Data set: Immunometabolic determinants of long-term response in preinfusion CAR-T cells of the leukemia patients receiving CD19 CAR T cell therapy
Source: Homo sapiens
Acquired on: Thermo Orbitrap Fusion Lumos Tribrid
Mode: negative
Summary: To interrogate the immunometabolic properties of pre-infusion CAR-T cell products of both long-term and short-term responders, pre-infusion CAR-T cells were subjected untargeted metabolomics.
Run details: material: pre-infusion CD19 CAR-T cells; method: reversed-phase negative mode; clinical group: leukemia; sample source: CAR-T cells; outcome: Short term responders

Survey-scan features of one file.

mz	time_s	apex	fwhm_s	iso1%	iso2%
118.9272	125	6.4e4	5	-	-
187.9729	125	4.7e4	9	-	-
202.0473	125	4.6e4	7	-	-
321.9076	125	4.5e4	9	-	-
202.0994	125	1.2e5	9	-	-
361.9501	125	1.0e5	12	-	-
100.9338	125	9.8e4	59	-	-
202.4721	125	7.7e4	14	-	-
202.8094	125	6.8e4	3	-	-
201.3521	125	6.5e4	3	-	-
201.6822	127	7.3e4	2	-	-
255.8226	128	6.9e4	5	-	-
257.8196	128	6.3e4	6	-	-
118.9271	130	7.2e4	3	-	-
126.9052	130	2.1e5	4	-	-
202.4752	131	7.6e4	18	-	-
163.8472	132	5.7e4	30	-	-
125.8734	133	2.2e5	30	-	-
209.8336	133	1.9e5	30	-	-
144.9236	133	1.7e5	59	-	-
157.8633	133	1.5e5	31	-	-
160.8423	133	1.5e5	31	-	-
162.8394	133	1.5e5	24	-	-
127.8704	133	1.3e5	30	-	-
159.8603	133	1.0e5	30	-	-
135.9022	133	9.4e4	31	-	-
118.9270	133	8.0e4	10	-	-
241.8923	133	7.6e4	32	-	-
180.8999	133	7.6e4	32	-	-
163.8977	133	6.2e4	33	-	-
161.8501	133	6.0e4	30	-	-
119.9077	133	5.5e4	34	-	-
215.9048	133	5.2e4	30	-	-
193.8162	133	5.0e4	16	-	-
126.9052	134	2.0e5	4	-	-
202.0515	135	4.5e4	6	-	-
117.9288	136	2.9e5	44	-	-
217.8656	136	2.5e5	31	-	-
261.8511	136	9.5e4	31	-	-
129.9365	136	7.8e4	33	-	-
225.8975	136	2.6e5	31	-	-
192.9293	136	5.5e4	33	-	-
126.9052	138	2.1e5	4	-	-
173.9264	139	1.2e5	37	-	-
227.8945	139	8.6e4	31	-	-
146.9236	139	4.6e4	56	-	-
352.8539	140	1.0e5	30	10	-
131.0352	141	1.0e5	45	-	-
113.0246	141	6.0e4	254	-	-
227.9603	143	5.9e4	8	-	-
202.4746	143	5.0e4	15	-	-
112.9994	144	2.8e5	101	-	-
122.0250	144	1.3e5	46	-	-
272.9579	144	5.1e4	7	-	-
288.8770	144	4.8e4	7	-	-
126.9052	145	2.4e5	6	-	-
118.9270	145	7.2e4	9	-	-
196.0235	145	5.3e4	8	-	-
145.9311	149	2.5e5	33	-	-
202.0574	150	9.1e4	7	-	-
111.0202	151	1.1e5	43	-	-
233.9310	152	5.6e4	32	-	-
239.9031	153	4.8e4	30	-	-
307.8562	153	8.5e4	31	-	-
207.9307	154	3.3e5	33	4	-
122.0249	154	1.2e5	4	-	-
118.9270	154	6.4e4	3	-	-
420.8414	154	4.7e4	29	-	-
146.9388	155	3.0e5	33	3	-
174.9563	155	9.1e4	33	-	-
232.9027	155	5.5e4	110	-	-
102.9489	155	5.4e4	33	-	-
202.0611	156	1.5e5	15	-	-
188.9132	156	1.0e5	35	-	-
198.9375	157	6.3e4	33	-	-
211.0136	159	5.5e4	3	-	-
382.8947	159	4.9e4	3	-	-
255.8222	159	4.8e4	5	-	-
127.0150	160	1.4e5	10	-	-
189.0320	160	1.2e5	10	-	-
255.9382	160	1.0e5	10	-	-
237.9719	160	5.5e4	10	-	-
121.0385	160	9.4e4	4	-	-
201.6866	160	5.1e4	3	-	-
291.8918	161	1.0e5	8	18	-
260.9621	161	9.0e4	8	-	-
808.3121	161	5.7e4	89	-	-
440.0413	161	1.9e5	6	17	-
471.9786	161	8.2e4	5	20	32
202.0580	161	7.2e4	7	-	-
241.0032	161	6.7e4	8	-	-
249.9033	161	6.1e4	8	-	-
309.0421	161	4.7e4	7	-	-
102.0276	162	3.0e5	6	5	-
285.8800	162	2.5e5	7	-	-
239.9436	162	2.2e5	7	-	-
318.9974	162	1.7e5	7	-	-
287.0600	162	1.4e5	7	10	-
210.9402	162	1.1e5	9	-	-
331.9844	162	1.0e5	6	-	-
294.0123	162	9.1e4	6	-	-
279.8906	162	5.9e4	7	-	-
615.0044	162	5.2e4	5	48	-
353.9665	162	5.0e4	7	-	-
281.0430	162	4.5e4	6	-	-
203.9660	162	2.3e5	7	-	-
143.0264	162	5.4e4	9	-	-
462.0235	163	1.1e5	7	-	-
241.9408	163	7.4e4	7	-	-
271.9328	163	5.4e4	9	-	-
320.9979	163	5.3e4	6	-	-
127.0148	164	1.4e5	4	-	-
295.0014	164	6.9e4	5	-	-
264.0717	164	5.7e4	5	-	-
396.9403	164	5.1e4	7	-	-
153.8687	164	4.6e4	10	-	-
119.0321	164	1.1e5	5	-	-
176.9795	164	1.1e5	9	-	-
261.9725	164	4.9e4	9	-	-
117.0194	166	2.9e5	6	13	-
257.8192	166	4.7e4	10	-	-
127.0150	167	1.4e5	5	5	-
117.9288	168	2.2e5	32	-	-
243.0623	169	1.5e5	5	12	-
122.0247	170	1.3e5	16	-	-
111.0201	170	1.1e5	15	-	-
118.9270	170	5.6e4	15	-	-
131.0352	171	1.0e5	48	-	-
173.9264	172	9.2e4	84	-	-
127.0151	173	1.4e5	5	-	-
202.0581	173	9.2e4	12	-	-
201.6831	173	4.8e4	11	-	-
125.8734	174	1.4e5	11	-	-
126.9051	177	2.1e5	36	-	-
122.0249	177	1.4e5	6	-	-
127.0151	178	1.4e5	8	-	-
122.0249	179	1.3e5	5	-	-
144.9235	181	1.3e5	84	-	-
209.8335	181	1.2e5	25	-	-
157.8633	181	1.1e5	26	-	-
127.8704	181	8.9e4	26	-	-
159.8603	181	6.1e4	26	-	-
180.8999	181	5.9e4	26	-	-
241.8923	181	5.5e4	32	-	-
188.9132	182	9.3e4	70	-	-
135.9022	182	8.0e4	72	-	-
122.0249	184	1.3e5	6	-	-
127.0151	186	1.4e5	8	-	-
126.9052	187	2.0e5	12	-	-
117.0194	187	1.0e5	22	-	-
111.0201	191	1.1e5	21	-	-
124.0770	194	7.1e4	8	-	-
254.0648	194	2.9e5	8	10	-
286.0023	194	2.7e5	7	11	9
310.9424	194	2.6e5	6	9	59
346.9191	194	1.7e5	5	9	90
320.9711	194	1.5e5	7	12	31
395.1439	194	1.3e5	5	17	-
275.9733	194	5.7e4	7	-	-
373.1620	194	5.4e4	5	18	-
350.9131	194	4.7e4	6	-	-
426.0736	195	1.8e5	5	31	-
142.0876	195	1.4e5	7	7	-
168.0669	195	7.4e4	7	12	-
184.0619	195	4.5e4	8	-	-
122.0249	195	1.3e5	10	-	-
244.0359	195	5.7e4	8	-	-
202.0995	196	5.7e4	6	-	-
201.6845	196	5.0e4	9	-	-
117.9288	196	1.6e5	21	-	-
202.0502	196	4.5e4	12	-	-
117.0194	205	9.6e4	5	-	-
111.0201	206	1.1e5	10	5	-
127.0151	207	1.4e5	15	-	-
121.0446	207	1.4e5	11	-	-
126.9052	208	2.1e5	36	-	-
117.0194	208	1.0e5	2	-	-
116.9830	208	5.3e4	15	-	-
611.1451	211	2.1e5	9	29	12
111.0201	214	1.0e5	9	-	-
127.0151	215	1.4e5	3	-	-
117.0194	215	1.0e5	11	-	-
202.4743	216	4.6e4	19	-	-
202.0580	217	8.2e4	21	-	-
121.0446	218	1.2e5	4	-	-
321.0496	218	1.1e5	8	10	-
122.0249	218	1.4e5	20	-	-
117.9288	218	1.3e5	4	-	-
121.0446	219	1.1e5	3	-	-
117.9288	220	1.2e5	5	-	-
201.6830	221	4.8e4	8	-	-
122.0249	221	1.3e5	10	-	-
128.0355	222	1.1e5	18	-	-
117.0195	222	1.1e5	3	-	-
111.0202	223	1.0e5	5	-	-
127.0151	224	1.4e5	52	-	-
117.9288	226	1.2e5	4	-	-
202.4740	226	4.6e4	10	-	-
112.9994	228	2.7e5	5	-	-
111.0202	228	9.4e4	3	-	-
121.0446	228	1.3e5	3	-	-
126.9052	230	1.7e5	4	-	-
121.0446	230	1.3e5	2	-	-
117.0195	230	1.1e5	9	-	-
336.8591	231	4.5e4	42	-	-
126.9052	235	1.7e5	2	-	-
121.0446	235	1.5e5	180	-	-
202.0579	235	7.4e4	4	-	-
112.9994	236	2.9e5	8	-	-
994.3146	236	1.6e5	4	76	-
122.0249	236	1.3e5	30	-	-
718.0958	236	1.1e5	3	41	-
971.3115	236	8.8e4	5	93	-
751.2349	236	8.2e4	3	59	-
116.0355	236	7.2e4	310	-	-
687.1662	236	6.7e4	3	-	-
965.3120	236	5.0e4	3	43	-
557.1367	236	2.0e5	2	19	-
195.0455	236	1.6e5	8	9	-
117.0195	236	1.5e5	6	-	-
128.0355	236	1.5e5	39	7	-
601.2485	236	1.2e5	3	-	-
201.6820	236	1.2e5	3	-	-
202.4723	236	8.7e4	7	-	-
808.3125	236	8.4e4	10	-	-
330.0698	236	8.3e4	2	-	-
403.0490	236	7.3e4	3	-	-
366.9990	236	7.0e4	3	-	-
364.1190	236	6.7e4	2	-	-
350.0724	236	4.6e4	3	-	-
202.0613	237	3.1e5	6	-	-
535.1552	237	2.2e5	2	21	-
202.0994	237	1.7e5	4	-	-
165.1487	237	1.7e5	4	8	-
131.0352	237	1.3e5	27	-	-
202.0549	237	1.3e5	5	-	-
303.0506	237	1.2e5	3	-	-
391.9391	237	1.2e5	3	19	59
401.9677	237	1.2e5	3	21	29
588.0668	237	9.8e4	2	56	-
325.0326	237	9.0e4	3	-	-
365.0509	237	6.8e4	3	-	-
397.0319	237	5.9e4	2	-	-
415.0050	237	5.2e4	3	-	-
479.9840	237	5.0e4	3	51	-
306.0770	237	1.8e5	3	-	-
477.0153	237	1.4e5	3	-	-
202.4751	237	1.1e5	4	48	-
272.0890	237	9.8e4	3	-	-
478.0226	237	7.8e4	3	-	-
431.0098	237	6.4e4	3	41	-
468.0676	237	5.7e4	3	-	-
328.0591	237	5.7e4	3	-	-
126.9052	238	1.6e5	11	-	-
202.0962	238	1.5e5	8	-	-
111.0202	238	1.1e5	18	-	-
201.6857	238	9.7e4	7	-	-
359.9965	238	8.2e4	3	-	-
202.0511	238	7.8e4	10	-	-
201.3519	238	5.4e4	12	-	-
118.9271	238	5.2e4	17	-	-
117.9288	239	2.2e5	9	9	-
198.9377	239	1.3e5	23	-	-
162.8937	239	4.6e4	157	-	-
115.9209	239	1.2e5	11	-	-
197.9036	239	8.2e4	14	-	-
229.8746	239	5.7e4	14	-	-
202.1088	239	4.7e4	7	-	-
283.0687	240	2.5e5	3	10	-
462.0675	240	1.6e5	6	18	-
261.8512	240	6.8e4	14	-	-
257.9139	240	4.6e4	13	-	-
135.9022	240	1.1e5	7	-	-
486.2211	240	9.1e4	3	22	-
249.0916	240	4.7e4	3	-	-
146.9388	241	3.2e5	84	-	-
307.8563	241	1.3e5	31	-	-
233.9310	241	1.1e5	15	-	-
239.9032	241	9.6e4	14	-	-
129.9366	241	7.7e4	16	-	-
147.0302	241	6.6e4	9	-	-
186.0775	241	1.6e5	4	7	-
420.8416	241	1.0e5	12	-	-
202.0518	241	8.1e4	3	-	-
205.8390	242	3.1e5	10	-	-
217.8657	242	2.8e5	12	-	-
352.8541	242	1.8e5	14	-	-
227.8945	242	1.3e5	14	-	-
157.8633	242	1.3e5	11	-	-
162.8394	242	8.3e4	12	-	-
160.8423	242	7.6e4	12	-	-
102.9489	242	6.9e4	84	-	-
285.9090	242	6.0e4	15	-	-
258.9159	242	5.5e4	56	-	-
202.0424	242	5.1e4	4	-	-
488.8289	242	4.8e4	11	-	-
219.8628	242	4.7e4	11	-	-
371.9013	242	4.6e4	12	-	-
207.8363	243	3.2e5	11	-	-
159.8604	243	7.8e4	11	-	-
474.1744	243	5.0e4	3	21	-
209.8335	244	1.0e5	10	-	-
197.8091	245	2.3e5	10	-	-
195.8118	245	1.9e5	9	-	-
199.8065	245	1.0e5	10	-	-
127.8704	246	1.1e5	11	-	-
458.1800	246	5.8e4	3	-	-
136.0519	246	4.5e4	3	-	-
117.9288	246	1.7e5	4	-	-
236.9293	246	8.7e4	15	-	-
219.8458	246	5.9e4	12	-	-
376.1188	246	5.3e4	3	-	-
728.1190	246	5.3e4	4	30	-
221.8425	246	4.7e4	13	-	-
759.0487	247	1.4e5	4	37	10
365.1357	247	7.9e4	3	-	-
206.9720	247	5.3e4	15	-	-
377.0842	247	1.9e5	4	12	-
252.9164	247	5.7e4	13	-	-
125.8734	248	1.9e5	12	-	-
135.9022	248	1.1e5	4	-	-
202.4758	248	6.2e4	4	-	-
192.9294	248	5.7e4	15	-	-
378.1346	249	2.5e5	3	14	-
227.9736	249	4.6e4	5	-	-
117.9288	250	1.9e5	6	-	-
141.9128	250	1.3e5	5	-	-
410.0504	250	6.7e4	4	-	-
201.6824	250	6.5e4	5	-	-
106.9439	250	4.8e4	6	-	-
265.0833	250	4.7e4	5	-	-
131.0352	250	2.8e5	23	5	-
266.0080	250	2.8e5	4	13	-
499.0699	250	2.0e5	4	21	28
352.0092	250	1.7e5	4	17	-
247.9979	250	1.6e5	4	-	-
548.1569	250	1.1e5	3	-	-
251.9924	250	1.1e5	3	20	-
103.9204	250	1.1e5	4	-	-
420.0464	250	1.0e5	4	-	-
278.1150	250	9.7e4	2	-	-
127.0403	250	9.7e4	7	-	-
382.1011	250	8.9e4	3	-	-
594.1625	250	8.5e4	3	-	-
279.0557	250	8.4e4	4	-	-
175.0616	250	8.3e4	5	-	-
429.0870	250	8.0e4	3	-	-
544.0681	250	7.4e4	4	28	-
502.0054	250	6.8e4	4	26	-
202.1026	250	6.7e4	3	-	-
237.0051	250	6.2e4	3	-	-
293.1148	250	6.1e4	2	-	-
189.9921	250	5.5e4	3	-	-
189.0773	250	5.2e4	6	-	-
686.1278	250	5.2e4	4	64	-
178.2925	250	4.8e4	2	-	-
105.9360	250	4.5e4	3	-	-
233.0628	251	2.9e5	4	10	-
181.0704	251	2.2e5	3	-	-
295.0334	251	1.9e5	4	14	-
129.0195	251	1.7e5	32	-	-
506.1620	251	1.5e5	3	27	-
148.0488	251	1.5e5	3	-	-
472.0861	251	1.4e5	3	32	27
664.1454	251	1.3e5	4	32	-
254.0080	251	1.3e5	3	-	-
715.2334	251	1.2e5	2	-	-
498.0627	251	1.2e5	4	-	-
435.0786	251	1.2e5	3	27	-
384.0696	251	1.2e5	4	39	-
319.0138	251	1.2e5	4	19	-
618.1395	251	1.2e5	4	52	-
714.2393	251	1.1e5	3	-	-
201.6849	251	1.1e5	8	-	-
300.9770	251	1.0e5	5	-	-
173.0458	251	1.0e5	6	-	-
421.0535	251	9.4e4	4	-	-
353.1400	251	9.2e4	3	-	-
586.1290	251	9.1e4	4	-	-
265.0002	251	8.9e4	5	-	-
428.0796	251	8.0e4	4	-	-
567.2041	251	7.8e4	3	-	-
482.0464	251	7.7e4	4	-	-
439.0906	251	7.4e4	3	-	-
143.0353	251	7.3e4	52	-	-
595.1558	251	7.3e4	3	-	-
567.0572	251	7.2e4	4	30	-
549.1494	251	6.7e4	3	-	-
355.1161	251	6.5e4	3	-	-
202.1056	251	6.5e4	4	-	-
147.0666	251	6.3e4	7	-	-
197.0662	251	5.9e4	3	-	-
255.9792	251	5.8e4	4	-	-
447.1273	251	5.6e4	4	-	-
215.0755	251	5.1e4	3	-	-
592.1633	251	5.0e4	2	-	-
384.0900	251	4.9e4	3	-	-
936.2370	251	4.9e4	2	57	39
301.0504	251	4.7e4	4	-	-
392.1140	251	8.0e4	3	-	-
